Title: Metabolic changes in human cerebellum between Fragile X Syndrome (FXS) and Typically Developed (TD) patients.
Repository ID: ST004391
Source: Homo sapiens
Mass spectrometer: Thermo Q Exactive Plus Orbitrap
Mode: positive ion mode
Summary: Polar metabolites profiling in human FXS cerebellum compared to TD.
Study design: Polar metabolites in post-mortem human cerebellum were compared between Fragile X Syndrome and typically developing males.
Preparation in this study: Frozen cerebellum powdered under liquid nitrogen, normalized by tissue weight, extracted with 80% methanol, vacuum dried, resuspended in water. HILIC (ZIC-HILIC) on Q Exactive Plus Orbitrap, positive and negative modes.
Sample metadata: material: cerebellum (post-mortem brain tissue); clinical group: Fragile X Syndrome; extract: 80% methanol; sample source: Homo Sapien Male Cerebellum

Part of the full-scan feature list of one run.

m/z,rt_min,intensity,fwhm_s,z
125.038,5.54,2.1e4,19,-
232.906,5.54,1.7e4,10,-
137.040,5.57,3.0e4,6,-
241.079,5.57,3.0e4,13,-
377.229,5.57,2.4e4,28,-
209.154,5.57,2.2e4,28,-
201.123,5.57,1.9e4,12,-
166.098,5.57,1.6e4,10,-
264.155,5.59,7.5e4,12,-
488.358,5.59,5.9e4,77,1
184.060,5.59,4.0e4,15,-
168.150,5.59,3.0e4,80,-
297.242,5.59,2.5e4,35,-
256.263,5.59,2.4e4,20,-
202.071,5.59,2.4e4,10,-
192.138,5.59,1.8e4,12,-
357.188,5.62,9.2e4,15,-
390.161,5.62,8.4e4,15,-
138.043,5.62,7.4e4,15,-
122.077,5.62,3.2e4,19,-
265.104,5.62,2.9e4,164,-
193.095,5.62,2.8e4,31,-
212.105,5.64,7.7e4,20,-
133.134,5.64,4.5e4,161,-
137.051,5.64,3.5e4,15,-
127.073,5.64,3.2e4,56,-
236.073,5.64,2.6e4,13,-
114.055,5.64,2.3e4,7,-
251.200,5.64,2.1e4,13,-
87.056,5.64,2.0e4,38,-
502.157,5.64,1.9e4,10,-
270.084,5.64,1.8e4,9,-
118.083,5.66,8.8e4,13,-
174.007,5.66,5.2e4,137,-
134.081,5.66,3.6e4,15,-
257.113,5.66,3.2e4,12,-
182.009,5.66,2.9e4,279,-
151.087,5.66,2.1e4,51,-
180.138,5.66,1.7e4,15,-
92.039,5.66,1.7e4,13,-
118.081,5.69,4.5e4,13,-
188.092,5.69,2.5e4,19,-
172.156,5.69,1.9e4,18,-
231.111,5.71,3.5e4,104,-
164.092,5.71,2.9e4,34,-
122.097,5.71,2.1e4,13,-
124.076,5.71,1.9e4,26,-
186.160,5.71,1.6e4,16,-
684.202,5.74,2.9e4,129,-
156.077,5.74,2.7e4,75,-
87.045,5.74,2.3e4,19,-
312.362,5.74,2.1e4,10,-
247.004,5.76,3.9e4,12,-
153.091,5.76,2.9e4,50,-
151.058,5.76,2.5e4,10,-
223.119,5.76,2.2e4,9,-
188.107,5.76,2.2e4,20,-
258.170,5.76,2.1e4,25,-
183.186,5.76,2.1e4,32,-
468.389,5.76,2.0e4,12,-
168.069,5.79,7.0e4,82,-
102.055,5.79,5.8e4,13,-
128.071,5.79,3.2e4,158,-
307.997,5.79,2.9e4,197,-
78.956,5.79,2.8e4,39,-
170.129,5.79,2.5e4,47,-
198.185,5.79,2.2e4,10,-
423.183,5.79,2.2e4,10,-
258.108,5.81,8.9e4,12,-
126.066,5.81,7.4e4,12,-
248.149,5.81,6.9e4,16,-
122.086,5.81,4.1e4,32,-
113.112,5.81,4.0e4,32,-
143.118,5.81,3.0e4,113,-
286.212,5.81,2.2e4,9,-
111.520,5.81,2.1e4,18,-
240.142,5.81,2.1e4,23,-
166.107,5.83,5.1e4,16,-
148.043,5.83,4.6e4,15,-
212.081,5.83,4.2e4,51,-
336.311,5.83,2.7e4,83,-
132.150,5.83,2.5e4,25,-
228.269,5.83,2.3e4,50,-
103.087,5.86,3.7e4,120,-
158.991,5.86,2.8e4,7,-
183.102,5.86,2.3e4,40,-
114.055,5.86,2.2e4,35,-
182.190,5.86,1.7e4,19,-
124.087,5.88,4.7e4,7,-
117.066,5.88,3.2e4,272,-
172.060,5.88,2.8e4,10,-
100.040,5.88,2.3e4,44,-
373.994,5.88,2.2e4,13,-
178.107,5.88,2.1e4,15,-
424.363,5.91,2.9e4,54,-
206.083,5.91,2.7e4,44,-
197.154,5.91,2.2e4,13,-
266.013,5.93,3.9e4,161,-
212.033,5.93,3.2e4,76,-
124.041,5.93,3.0e4,26,-
173.165,5.93,2.1e4,54,-
198.124,5.93,2.1e4,19,-
194.048,5.93,2.0e4,10,-
246.134,5.93,2.0e4,29,-
176.144,5.93,1.9e4,12,-
200.237,5.93,1.9e4,13,-
193.095,5.96,2.8e4,6,-
211.169,5.96,2.6e4,56,-
128.082,5.96,1.8e4,13,-
117.139,5.98,8.6e4,6,-
186.196,5.98,7.6e4,15,-
134.081,5.98,3.3e4,13,-
212.164,5.98,2.6e4,32,-
264.085,5.98,2.6e4,54,-
270.148,5.98,2.1e4,15,-
162.112,5.98,1.9e4,19,-
141.066,5.98,1.9e4,12,-
198.185,6.01,2.2e4,22,-
224.881,6.01,1.9e4,23,-
194.154,6.01,1.7e4,10,-
119.016,6.03,3.5e4,10,-
121.040,6.03,2.8e4,26,-
113.104,6.03,2.2e4,31,-
312.362,6.03,2.1e4,18,-
204.087,6.05,5.6e4,42,-
304.175,6.05,3.3e4,75,-
267.155,6.05,3.0e4,15,-
132.089,6.05,2.7e4,48,-
536.165,6.05,2.4e4,31,-
155.107,6.05,2.3e4,75,-
144.065,6.05,2.0e4,31,-
223.169,6.05,1.7e4,10,-
257.113,6.08,7.3e4,16,-
222.097,6.08,3.6e4,19,-
194.102,6.08,3.5e4,35,-
122.086,6.08,3.1e4,34,-
212.078,6.08,3.1e4,50,-
113.112,6.08,3.1e4,16,-
180.138,6.08,2.5e4,19,-
167.999,6.08,1.7e4,12,-
307.948,6.10,3.7e4,203,-
113.103,6.10,3.5e4,75,-
150.007,6.10,3.0e4,22,-
166.975,6.10,2.4e4,45,-
171.142,6.10,2.3e4,20,-
380.337,6.10,2.0e4,44,-
248.931,6.10,1.6e4,12,-
112.051,6.13,5.2e4,15,-
186.076,6.13,2.9e4,16,-
214.180,6.13,2.9e4,50,-
168.123,6.13,2.3e4,31,-
181.122,6.13,2.2e4,26,-
150.077,6.13,1.9e4,6,-
223.119,6.13,1.6e4,13,-
158.100,6.13,1.6e4,26,-
197.165,6.13,1.5e4,7,-
275.124,6.15,9.0e4,16,-
205.118,6.15,3.3e4,7,-
198.149,6.15,2.2e4,35,-
156.158,6.15,2.1e4,19,-
512.415,6.15,2.1e4,44,-
222.149,6.15,2.0e4,19,-
182.118,6.18,2.3e4,25,-
75.056,6.18,2.2e4,41,-
160.060,6.18,2.2e4,10,-
199.170,6.18,1.8e4,16,-
157.061,6.20,3.2e4,12,-
224.958,6.20,2.5e4,23,-
176.143,6.20,1.9e4,13,-
160.116,6.20,1.9e4,18,-
170.129,6.20,1.8e4,19,-
172.156,6.20,1.7e4,22,-
340.394,6.22,2.3e4,23,-
231.978,6.22,2.0e4,13,-
198.124,6.22,1.9e4,12,-
164.107,6.22,1.8e4,22,-
187.122,6.22,1.7e4,15,-
113.111,6.25,2.7e4,12,-
272.258,6.25,2.0e4,44,-
164.092,6.25,2.0e4,10,-
118.069,6.25,1.8e4,10,-
219.174,6.27,2.1e4,10,-
156.007,6.27,1.6e4,15,-
219.186,6.27,1.6e4,18,-
104.037,6.27,1.6e4,15,-
134.081,6.30,3.5e4,18,-
297.242,6.30,2.5e4,19,-
97.040,6.30,2.3e4,50,-
759.221,6.30,2.2e4,31,-
212.165,6.32,2.9e4,29,-
190.012,6.32,2.5e4,12,-
227.086,6.32,2.4e4,7,-
278.248,6.32,2.3e4,28,-
195.088,6.32,2.1e4,22,-
174.039,6.35,3.2e4,12,-
113.112,6.35,2.8e4,28,-
287.081,6.35,2.6e4,51,-
141.102,6.35,2.2e4,19,-
119.126,6.35,2.0e4,29,-
200.863,6.37,2.9e4,59,-
